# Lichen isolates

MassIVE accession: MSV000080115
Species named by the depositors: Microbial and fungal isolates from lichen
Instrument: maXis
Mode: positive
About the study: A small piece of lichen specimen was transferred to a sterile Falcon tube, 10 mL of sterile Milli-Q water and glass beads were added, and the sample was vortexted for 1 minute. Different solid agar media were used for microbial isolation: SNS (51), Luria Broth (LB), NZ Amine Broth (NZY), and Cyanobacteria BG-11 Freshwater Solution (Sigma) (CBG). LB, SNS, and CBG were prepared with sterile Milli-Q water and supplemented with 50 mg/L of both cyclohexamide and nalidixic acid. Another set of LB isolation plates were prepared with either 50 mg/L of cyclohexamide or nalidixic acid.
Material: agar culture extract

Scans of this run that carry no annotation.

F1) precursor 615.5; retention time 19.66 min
#M/Z	relative abundance
51.7	5
79.5	5
85.4	5
115.1	6
126.9	6
157.0	5
216.3	7
217.1	14
224.3	6
238.7	7
249.4	8
253.0	5
255.1	6
261.2	6
267.2	5
292.2	5
316.4	6
329.1	5
329.2	100
330.2	32
331.2	5
373.3	5
406.3	5
419.2	5
455.3	5
529.4	5
531.2	5
557.5	5
572.5	5
591.1	5
594.5	5
613.3	7
613.4	11
615.4	15
615.4	9
615.5	21

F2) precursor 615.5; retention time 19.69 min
#M/Z	relative abundance
51.0	5
137.2	5
149.1	4
163.0	4
173.1	4
174.1	5
211.2	4
217.1	8
261.1	5
263.2	6
271.2	5
282.6	4
307.2	7
325.3	5
328.6	4
329.2	100
330.2	10
331.2	8
349.2	4
356.3	5
427.3	5
465.2	4
514.5	4
537.1	4
552.1	4
559.5	4
579.4	4
585.5	4
612.4	4
612.9	9
613.3	4
613.4	9
613.5	4
615.4	5
615.5	14
615.6	9

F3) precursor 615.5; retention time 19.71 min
#M/Z	relative abundance
82.7	11
148.7	10
173.1	8
195.1	8
205.2	6
217.1	8
243.9	7
245.2	7
263.2	8
268.1	7
284.1	6
292.3	9
295.2	8
307.2	7
307.2	7
313.7	8
329.1	8
329.2	100
330.0	6
330.2	30
337.2	8
372.2	7
383.0	8
466.2	7
475.4	7
481.1	9
545.1	7
548.1	6
560.3	7
596.4	7
612.4	9
613.5	13
613.9	7
615.5	24
615.6	10
615.6	14

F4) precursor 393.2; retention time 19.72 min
#M/Z	relative abundance
56.4	6
57.1	5
61.2	5
113.1	6
125.9	7
126.8	7
132.1	7
149.0	35
167.0	5
172.3	5
188.8	6
197.2	5
224.1	6
249.2	7
257.9	5
266.0	7
266.0	7
281.1	5
321.4	5
323.5	6
329.4	5
351.2	5
358.0	5
359.2	6
363.7	7
377.3	6
391.2	9
391.3	7
391.3	5
393.1	5
393.2	100
393.3	29

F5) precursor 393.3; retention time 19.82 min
#M/Z	relative abundance
59.5	2
174.3	2
178.4	1
181.1	2
215.2	2
229.7	2
238.1	1
243.8	2
247.4	2
258.3	2
276.0	2
277.1	2
280.6	1
281.2	3
283.8	2
287.1	2
287.5	2
305.0	1
312.0	1
321.6	2
326.1	2
327.2	1
329.1	2
329.2	3
334.3	2
367.6	1
372.1	1
375.0	2
376.2	1
378.6	2
387.8	2
390.2	2
391.2	4
393.2	19
393.3	100
393.4	2

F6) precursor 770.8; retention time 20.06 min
#M/Z	relative abundance
159.0	23
227.0	100
228.0	6
294.9	7
362.9	34
430.9	37
431.9	3
432.9	3
498.9	32
499.9	6
566.9	31
567.9	3
634.9	14
702.9	5
770.8	4

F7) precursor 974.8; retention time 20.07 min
#M/Z	relative abundance
62.9	9
73.3	9
83.8	9
101.0	9
159.0	34
186.6	8
226.9	8
226.9	100
228.0	25
242.9	14
294.9	13
362.9	60
363.2	8
363.9	8
430.9	94
431.9	14
437.2	8
498.9	26
550.2	8
566.9	38
567.9	8
634.7	9
634.9	15
635.9	11
651.4	8
694.8	9
702.9	15
770.8	15
814.8	8
838.8	39
839.8	21
906.8	28
907.3	16
972.7	8
974.8	48
975.0	9

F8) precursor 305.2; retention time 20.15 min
#M/Z	relative abundance
74.6	8
82.1	7
106.1	7
110.1	6
123.7	6
141.0	7
155.2	7
172.9	8
174.4	6
180.9	8
196.0	6
203.0	8
206.3	6
226.9	6
230.9	7
240.0	7
243.9	8
245.1	6
247.9	8
249.8	6
250.6	9
260.9	6
262.9	11
263.0	8
263.9	8
265.9	6
265.9	9
270.4	8
270.5	7
278.4	7
280.9	12
281.9	13
283.9	6
284.4	7
299.9	7
305.2	100

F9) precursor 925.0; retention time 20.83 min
#M/Z	relative abundance
488.2	3
566.9	3
583.6	3
679.0	3
767.9	3
790.0	10
922.0	100
923.0	18

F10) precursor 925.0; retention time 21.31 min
#M/Z	relative abundance
678.0	5
711.8	3
790.0	11
791.0	5
920.7	3
921.9	4
922.0	100
923.0	25
